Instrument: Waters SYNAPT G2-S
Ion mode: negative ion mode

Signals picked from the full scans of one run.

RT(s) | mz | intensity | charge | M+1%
441 | 551.331 | 8.0e3 | - | -
442 | 649.356 | 9.0e4 | 1 | 33
442 | 478.315 | 2.3e4 | 1 | 32
442 | 514.322 | 1.2e4 | 1 | 26
442 | 473.325 | 8.0e3 | 1 | 32
442 | 510.287 | 7.7e3 | 1 | 34
443 | 517.315 | 3.2e4 | 1 | 31
443 | 471.240 | 1.2e4 | 1 | 23
443 | 585.302 | 8.2e3 | 1 | 31
444 | 543.298 | 5.4e4 | 1 | 27
444 | 647.341 | 3.3e4 | 1 | 33
445 | 503.335 | 2.1e4 | 1 | 29
445 | 487.304 | 1.2e4 | 1 | 32
446 | 407.279 | 1.2e5 | 1 | 22
446 | 475.265 | 1.7e4 | 1 | 28
447 | 423.273 | 6.5e4 | 1 | 22
447 | 494.310 | 1.2e4 | - | -
447 | 491.260 | 1.2e4 | 1 | 33
447 | 469.279 | 1.1e4 | 1 | 27
448 | 531.297 | 4.2e5 | 1 | 25
448 | 331.248 | 5.9e4 | 1 | 17
448 | 554.313 | 2.8e4 | 1 | 29
448 | 521.321 | 1.5e4 | - | -
448 | 539.320 | 1.4e4 | 1 | 40
449 | 599.284 | 1.7e4 | 1 | 30
449 | 501.320 | 1.4e4 | 1 | 31
449 | 570.341 | 1.4e4 | 1 | 31
449 | 567.315 | 8.4e3 | - | -
450 | 661.356 | 7.6e4 | 1 | 33
450 | 659.341 | 4.3e4 | - | -
450 | 485.325 | 1.1e4 | 1 | 30
450 | 729.343 | 9.5e3 | 1 | 37
452 | 553.336 | 1.0e5 | 1 | 30
452 | 485.289 | 1.9e4 | 1 | 30
452 | 621.323 | 1.5e4 | 1 | 37
452 | 285.125 | 9.2e3 | 1 | 14
453 | 403.248 | 1.2e4 | - | -
454 | 556.329 | 3.4e4 | 1 | 28
454 | 545.313 | 9.3e3 | 1 | 33
455 | 478.261 | 1.4e4 | 1 | 30
455 | 295.608 | 1.0e4 | 2 | 36
455 | 535.337 | 9.6e3 | - | -
456 | 501.320 | 1.2e5 | 1 | 26
456 | 569.308 | 2.6e4 | - | -
456 | 329.232 | 1.7e4 | 1 | 19
456 | 496.326 | 1.3e4 | - | -
457 | 487.305 | 8.6e4 | 1 | 28
457 | 353.232 | 7.5e4 | 1 | 19
457 | 659.341 | 1.9e4 | 1 | 36
457 | 421.219 | 1.2e4 | - | -
457 | 489.318 | 1.2e4 | 1 | 27
457 | 555.292 | 9.8e3 | 1 | 29
458 | 568.329 | 9.6e4 | 1 | 28
459 | 515.300 | 3.2e4 | 1 | 28
460 | 407.279 | 2.8e6 | 1 | 23
460 | 464.300 | 9.5e5 | 1 | 24
460 | 815.563 | 7.5e5 | 1 | 49
460 | 894.566 | 7.9e4 | - | -
460 | 554.313 | 2.5e4 | 1 | 30
460 | 543.297 | 1.8e4 | 1 | 30
460 | 403.247 | 1.4e4 | 1 | 28
460 | 951.586 | 1.2e4 | 1 | 57
460 | 448.305 | 1.1e4 | - | -
460 | 517.313 | 8.2e3 | - | -
461 | 647.341 | 2.7e5 | 1 | 33
461 | 471.309 | 3.0e4 | 1 | 27
461 | 1077.606 | 2.0e4 | 1 | 54
461 | 524.303 | 9.4e3 | 1 | 30
463 | 929.505 | 2.3e4 | 1 | 52
464 | 471.240 | 8.4e4 | 1 | 24
464 | 315.196 | 1.2e4 | 1 | 19
464 | 333.206 | 1.1e4 | - | -
464 | 493.222 | 1.0e4 | 1 | 28
464 | 781.483 | 8.6e3 | - | -
465 | 815.563 | 6.9e5 | 1 | 47
465 | 837.545 | 3.1e5 | 1 | 48
465 | 453.284 | 1.0e5 | 1 | 23
465 | 645.325 | 4.1e4 | 1 | 38
465 | 405.263 | 2.2e4 | 1 | 22
465 | 527.266 | 1.6e4 | 1 | 31
466 | 545.313 | 1.1e6 | 1 | 28
466 | 975.579 | 3.8e4 | 1 | 51
467 | 613.300 | 2.2e4 | 1 | 31
467 | 647.377 | 8.8e3 | 1 | 36
469 | 478.316 | 6.2e4 | 1 | 24
470 | 833.514 | 2.8e4 | - | -
470 | 485.289 | 1.4e4 | 1 | 27
471 | 405.263 | 2.4e6 | 1 | 23
471 | 659.341 | 2.6e5 | 1 | 32
471 | 835.530 | 1.1e5 | 1 | 45
471 | 813.548 | 1.1e5 | 1 | 47
471 | 483.310 | 4.3e4 | - | -
471 | 517.314 | 8.0e3 | 1 | 29
472 | 407.279 | 8.0e6 | 1 | 21
472 | 815.563 | 1.6e6 | 1 | 49
472 | 837.545 | 3.6e5 | 1 | 45
472 | 453.284 | 7.6e4 | 1 | 23
472 | 616.221 | 5.3e4 | 1 | 25
472 | 529.282 | 4.3e4 | 1 | 26
474 | 570.341 | 7.1e4 | 1 | 32
474 | 403.247 | 7.7e3 | 1 | 27
475 | 296.616 | 2.0e5 | 2 | 28
475 | 475.266 | 4.5e4 | 1 | 27
475 | 471.310 | 4.3e4 | 1 | 27
476 | 492.277 | 8.4e3 | 1 | 28
476 | 513.287 | 7.8e3 | - | -
477 | 647.341 | 2.4e4 | 1 | 37
478 | 501.320 | 5.6e4 | 1 | 29
478 | 645.325 | 9.8e3 | 1 | 37
480 | 405.263 | 1.2e6 | 1 | 22
480 | 811.532 | 9.9e4 | - | -
480 | 833.514 | 9.8e4 | 1 | 45
480 | 473.250 | 7.8e4 | 1 | 23
480 | 451.268 | 4.8e4 | 1 | 25
480 | 813.543 | 1.9e4 | - | -
480 | 538.319 | 1.3e4 | 1 | 34
482 | 941.506 | 2.2e4 | 1 | 51
482 | 499.305 | 1.0e4 | 1 | 32
483 | 475.265 | 3.2e4 | 1 | 26
483 | 453.284 | 2.6e4 | 1 | 27
483 | 473.326 | 2.5e4 | 1 | 29
483 | 837.544 | 9.7e3 | 1 | 42
483 | 815.561 | 7.9e3 | - | -
485 | 563.379 | 5.6e4 | 1 | 31
485 | 645.325 | 2.2e4 | 1 | 36
485 | 463.304 | 1.7e4 | 1 | 30
485 | 583.288 | 9.8e3 | - | -
485 | 540.333 | 8.0e3 | 1 | 33
486 | 501.320 | 6.8e4 | 1 | 28
486 | 269.131 | 2.0e4 | 1 | 16
486 | 487.304 | 1.6e4 | 1 | 37
486 | 569.307 | 8.3e3 | 1 | 35
487 | 802.556 | 9.2e3 | 1 | 44
489 | 391.284 | 1.3e5 | 1 | 21
490 | 515.303 | 2.1e5 | 1 | 26
490 | 943.553 | 1.8e4 | 1 | 49
490 | 645.325 | 1.8e4 | - | -
490 | 797.553 | 1.5e4 | - | -
490 | 554.346 | 1.5e4 | 1 | 37
490 | 819.535 | 8.1e3 | - | -
491 | 405.263 | 8.5e5 | 1 | 21
491 | 811.532 | 2.6e5 | 1 | 46
491 | 451.268 | 1.8e5 | 1 | 22
491 | 833.514 | 8.6e4 | 1 | 47
491 | 473.250 | 7.6e4 | 1 | 23
491 | 945.563 | 9.0e3 | 1 | 50
491 | 463.222 | 8.8e3 | 1 | 24
491 | 469.294 | 8.1e3 | 1 | 30
492 | 518.318 | 3.2e4 | - | -
493 | 631.346 | 2.3e5 | 1 | 33
493 | 209.154 | 3.8e4 | - | -
493 | 455.315 | 3.1e4 | 1 | 27
493 | 1061.611 | 1.5e4 | - | -
494 | 471.310 | 4.8e4 | 1 | 26
494 | 475.266 | 3.5e4 | 1 | 26
496 | 407.364 | 9.4e4 | - | -
496 | 485.289 | 1.1e4 | 1 | 28
497 | 819.586 | 3.7e4 | 1 | 41
497 | 377.199 | 1.7e4 | 1 | 19
497 | 408.042 | 8.9e3 | - | -
497 | 408.241 | 8.6e3 | - | -
498 | 407.279 | 1.9e7 | 1 | 21
498 | 815.564 | 1.9e6 | 1 | 50
498 | 837.545 | 4.7e5 | 1 | 48
498 | 507.204 | 2.8e5 | 1 | 31
498 | 411.304 | 1.4e5 | 1 | 32
498 | 408.147 | 2.2e4 | - | -
498 | 345.279 | 1.9e4 | 1 | 26
498 | 343.263 | 1.7e4 | 1 | 25
498 | 408.007 | 1.6e4 | - | -
498 | 408.091 | 1.6e4 | - | -
498 | 389.268 | 1.1e4 | 1 | 23
498 | 505.209 | 9.3e3 | 1 | 28
499 | 1164.835 | 1.3e4 | 1 | 72
499 | 443.255 | 8.2e3 | 1 | 29
499 | 407.900 | 8.1e3 | - | -
500 | 371.206 | 6.3e4 | 1 | 19
501 | 475.266 | 4.4e4 | 1 | 25
501 | 661.356 | 1.1e4 | - | -
502 | 465.320 | 1.2e4 | 1 | 33
502 | 825.575 | 1.2e4 | 1 | 54
503 | 391.284 | 1.0e6 | 1 | 22
503 | 395.309 | 3.0e5 | 1 | 21
503 | 805.556 | 5.5e4 | 1 | 50
503 | 459.271 | 4.9e4 | 1 | 23
503 | 437.289 | 3.6e4 | 1 | 25
503 | 821.550 | 1.9e4 | 1 | 52
503 | 491.209 | 1.9e4 | - | -
503 | 441.314 | 1.5e4 | - | -
503 | 402.231 | 1.2e4 | 1 | 26
505 | 645.325 | 5.5e4 | 1 | 32
505 | 469.294 | 1.1e4 | 1 | 32
507 | 471.310 | 2.3e4 | 1 | 27
508 | 593.357 | 1.5e4 | 1 | 40
510 | 499.304 | 2.3e5 | 1 | 26
510 | 567.292 | 1.7e4 | 1 | 34
511 | 631.346 | 1.0e5 | 1 | 32
511 | 455.315 | 1.4e4 | 1 | 32
511 | 699.333 | 1.2e4 | 1 | 34
512 | 389.269 | 5.8e4 | 1 | 23
512 | 457.255 | 1.0e4 | - | -
515 | 265.147 | 1.1e5 | 1 | 11
515 | 461.310 | 5.5e4 | - | -
515 | 595.287 | 3.2e4 | 1 | 29
516 | 619.286 | 6.2e4 | 1 | 27
516 | 471.310 | 2.3e4 | 1 | 28
518 | 554.347 | 4.7e4 | 1 | 30
519 | 489.295 | 7.7e3 | 1 | 32
520 | 391.284 | 4.8e4 | 1 | 25
520 | 463.304 | 1.1e4 | - | -
521 | 629.331 | 2.9e5 | 1 | 33
521 | 453.299 | 4.0e4 | 1 | 30
521 | 297.152 | 3.4e4 | 1 | 16
521 | 697.317 | 3.0e4 | 1 | 35
521 | 374.244 | 1.9e4 | - | -
521 | 729.255 | 1.3e4 | - | -
522 | 389.269 | 5.1e4 | 1 | 23
522 | 457.256 | 1.1e4 | - | -
523 | 595.287 | 1.4e4 | - | -
524 | 403.248 | 1.6e4 | - | -
527 | 345.171 | 2.3e4 | 1 | 16
529 | 277.184 | 2.3e6 | 1 | 13
529 | 577.356 | 7.7e4 | 1 | 27
529 | 1034.741 | 1.4e4 | 1 | 57
529 | 559.323 | 9.0e3 | 1 | 22
530 | 631.346 | 1.5e4 | - | -
531 | 555.271 | 5.7e4 | 1 | 29
531 | 747.390 | 9.5e3 | 1 | 34
531 | 309.173 | 8.5e3 | 1 | 18
532 | 385.222 | 5.2e4 | - | -
536 | 386.236 | 4.4e4 | 1 | 21
536 | 501.321 | 4.3e4 | 1 | 32
537 | 762.505 | 6.9e4 | 1 | 43
537 | 788.521 | 2.6e4 | 1 | 49
537 | 410.236 | 2.5e4 | 1 | 25
538 | 507.271 | 1.8e5 | 1 | 23
538 | 571.287 | 1.4e5 | 1 | 23
538 | 585.339 | 2.3e4 | 1 | 26
538 | 432.220 | 2.1e4 | 1 | 32
538 | 725.349 | 1.6e4 | 1 | 31
538 | 520.266 | 1.2e4 | 1 | 26
538 | 313.237 | 1.1e4 | - | -
538 | 275.168 | 9.3e3 | 1 | 16
540 | 597.303 | 2.0e4 | 1 | 27
540 | 645.324 | 1.5e4 | 1 | 28
541 | 311.168 | 1.0e5 | 1 | 15
541 | 544.266 | 7.9e3 | 1 | 31
545 | 568.267 | 2.4e4 | 1 | 29
545 | 469.295 | 1.0e4 | - | -
546 | 669.324 | 2.3e4 | 1 | 28
546 | 248.080 | 1.8e4 | - | -
547 | 459.272 | 1.0e4 | 1 | 26
547 | 751.365 | 8.0e3 | 1 | 38
547 | 520.267 | 8.0e3 | 1 | 37
547 | 544.267 | 7.8e3 | - | -
548 | 631.384 | 1.1e4 | - | -
549 | 395.310 | 3.2e5 | 1 | 20
549 | 391.285 | 1.7e5 | 1 | 20
549 | 629.332 | 6.0e4 | 1 | 33
549 | 597.303 | 3.3e4 | 1 | 29
549 | 441.315 | 1.6e4 | - | -
549 | 437.290 | 8.5e3 | 1 | 29
549 | 1152.867 | 8.1e3 | - | -
552 | 362.237 | 3.0e4 | 1 | 21
552 | 591.372 | 1.9e4 | 1 | 30
552 | 498.262 | 1.7e4 | 1 | 28
554 | 421.226 | 1.1e5 | 1 | 17
554 | 279.195 | 3.4e4 | 1 | 15
554 | 695.339 | 1.4e4 | 1 | 37
554 | 1048.758 | 1.2e4 | 1 | 55
555 | 291.200 | 1.7e6 | 1 | 13
556 | 483.272 | 3.1e5 | 1 | 18
556 | 605.388 | 3.6e4 | 1 | 31
557 | 395.310 | 4.9e5 | 1 | 21
557 | 391.285 | 2.2e5 | 1 | 21
557 | 293.179 | 2.0e4 | 1 | 16
557 | 709.497 | 1.6e4 | 1 | 42
557 | 570.283 | 1.4e4 | - | -
557 | 394.303 | 1.1e4 | - | -
557 | 1152.867 | 7.9e3 | 1 | 80
558 | 512.299 | 7.9e3 | - | -
559 | 498.262 | 1.5e4 | 1 | 26
560 | 629.330 | 7.6e3 | 1 | 32
562 | 388.252 | 1.9e4 | 1 | 21
562 | 359.187 | 1.1e4 | 1 | 18
563 | 325.184 | 8.6e4 | 1 | 16
563 | 471.311 | 8.6e3 | - | -
565 | 509.288 | 4.5e4 | 1 | 25
565 | 631.384 | 4.0e4 | 1 | 36
567 | 496.268 | 5.2e4 | 1 | 21
567 | 850.557 | 1.0e4 | 1 | 50
569 | 450.262 | 4.3e4 | 1 | 22
569 | 655.345 | 2.0e4 | 1 | 32
569 | 293.208 | 8.7e3 | - | -
571 | 538.314 | 2.2e4 | 1 | 26
571 | 478.292 | 1.5e4 | 1 | 25
571 | 467.277 | 8.9e3 | 1 | 25
573 | 438.262 | 2.0e4 | 1 | 20
573 | 854.588 | 8.2e3 | - | -
575 | 524.278 | 3.3e5 | 1 | 25
575 | 624.202 | 3.3e4 | 1 | 36
575 | 685.354 | 1.4e4 | 1 | 36
575 | 327.233 | 1.1e4 | 1 | 26
575 | 739.365 | 9.5e3 | 1 | 44
575 | 592.265 | 8.6e3 | 1 | 33
576 | 713.350 | 1.8e4 | 1 | 35
577 | 500.278 | 4.0e5 | 1 | 22
577 | 753.381 | 1.1e5 | 1 | 31
577 | 476.278 | 1.1e5 | 1 | 23
577 | 600.202 | 5.2e4 | 1 | 36
577 | 612.329 | 3.3e4 | 1 | 31
577 | 303.233 | 2.0e4 | 1 | 19
577 | 576.202 | 1.5e4 | - | -
577 | 769.376 | 1.4e4 | 1 | 35
577 | 552.309 | 1.2e4 | - | -
577 | 568.265 | 8.8e3 | - | -
578 | 279.233 | 1.0e4 | - | -
578 | 497.288 | 9.7e3 | 1 | 23
579 | 564.330 | 1.5e5 | 1 | 25
579 | 504.309 | 6.7e4 | 1 | 24
579 | 588.330 | 6.2e4 | 1 | 28
579 | 522.283 | 4.5e4 | 1 | 26
579 | 493.293 | 3.4e4 | 1 | 24
579 | 528.308 | 2.6e4 | 1 | 28
579 | 810.530 | 1.8e4 | 1 | 43
579 | 636.259 | 1.3e4 | - | -
579 | 834.529 | 8.8e3 | - | -
580 | 701.350 | 1.3e4 | 1 | 38
580 | 848.545 | 8.3e3 | 1 | 47
580 | 494.361 | 7.7e3 | - | -
581 | 524.277 | 2.5e5 | 1 | 24
581 | 311.222 | 4.8e4 | - | -
581 | 683.340 | 4.3e4 | 1 | 31
581 | 624.202 | 3.1e4 | 1 | 41
581 | 438.261 | 1.8e4 | - | -
582 | 303.200 | 9.0e3 | 1 | 20
584 | 305.215 | 1.0e6 | 1 | 14
584 | 612.329 | 4.3e4 | 1 | 31
584 | 526.314 | 2.4e4 | - | -
584 | 552.308 | 2.2e4 | 1 | 27
584 | 466.293 | 1.8e4 | - | -
584 | 872.546 | 1.3e4 | 1 | 40
584 | 786.530 | 8.3e3 | - | -
585 | 500.277 | 1.9e5 | 1 | 22
585 | 339.200 | 4.0e4 | 1 | 20
585 | 600.203 | 3.0e4 | 1 | 38
585 | 415.281 | 2.4e4 | 1 | 25
585 | 721.502 | 1.6e4 | - | -
586 | 476.278 | 2.4e5 | 1 | 21
586 | 576.203 | 3.9e4 | 1 | 33
586 | 279.233 | 8.2e3 | 1 | 22
587 | 526.293 | 4.0e4 | 1 | 28
587 | 588.330 | 3.0e4 | - | -
587 | 528.308 | 1.9e4 | 1 | 27
587 | 848.545 | 8.2e3 | 1 | 41
588 | 599.319 | 3.0e5 | 1 | 24
588 | 564.330 | 1.9e5 | 1 | 25
588 | 697.355 | 1.7e5 | 1 | 29
588 | 504.309 | 1.2e5 | 1 | 24
588 | 824.544 | 4.5e4 | 1 | 41
588 | 807.391 | 2.6e4 | 1 | 40
588 | 715.365 | 1.5e4 | 1 | 35
588 | 636.260 | 1.3e4 | 1 | 45
589 | 814.557 | 1.0e4 | 1 | 53
589 | 233.155 | 8.3e3 | - | -
591 | 295.228 | 1.1e5 | 1 | 16
591 | 751.365 | 3.1e4 | 1 | 36
591 | 821.407 | 2.0e4 | 1 | 43
591 | 277.218 | 7.9e3 | - | -
592 | 221.155 | 1.7e4 | - | -
593 | 390.268 | 1.0e4 | 1 | 23
595 | 526.293 | 2.8e4 | 1 | 28
595 | 319.228 | 2.3e4 | 1 | 22
595 | 765.381 | 2.2e4 | 1 | 36
595 | 502.292 | 1.9e4 | - | -
596 | 293.212 | 2.3e4 | 1 | 19
596 | 510.283 | 1.9e4 | 1 | 24
596 | 725.383 | 8.8e3 | 1 | 36
597 | 452.277 | 1.9e5 | 1 | 19
597 | 552.202 | 2.3e4 | 1 | 31
598 | 297.243 | 6.2e4 | 1 | 18
598 | 255.233 | 1.6e4 | 1 | 17
598 | 590.345 | 1.3e4 | 1 | 34
598 | 793.411 | 1.2e4 | 1 | 40
599 | 460.282 | 6.3e4 | 1 | 24
600 | 540.330 | 2.1e5 | 1 | 23
600 | 480.309 | 1.1e5 | 1 | 21
600 | 800.543 | 2.9e4 | 1 | 38
600 | 612.259 | 1.5e4 | 1 | 36
600 | 343.227 | 1.4e4 | 1 | 22
601 | 723.370 | 3.6e4 | 1 | 33
601 | 319.228 | 2.5e4 | - | -
602 | 584.319 | 2.1e4 | 1 | 30
602 | 409.235 | 9.9e3 | 1 | 17
603 | 511.303 | 5.5e4 | 1 | 24
604 | 502.293 | 2.9e4 | 1 | 25
606 | 830.588 | 2.1e4 | 1 | 42
606 | 429.296 | 1.7e4 | 1 | 27
606 | 590.345 | 1.4e4 | 1 | 37
608 | 520.264 | 1.3e4 | - | -
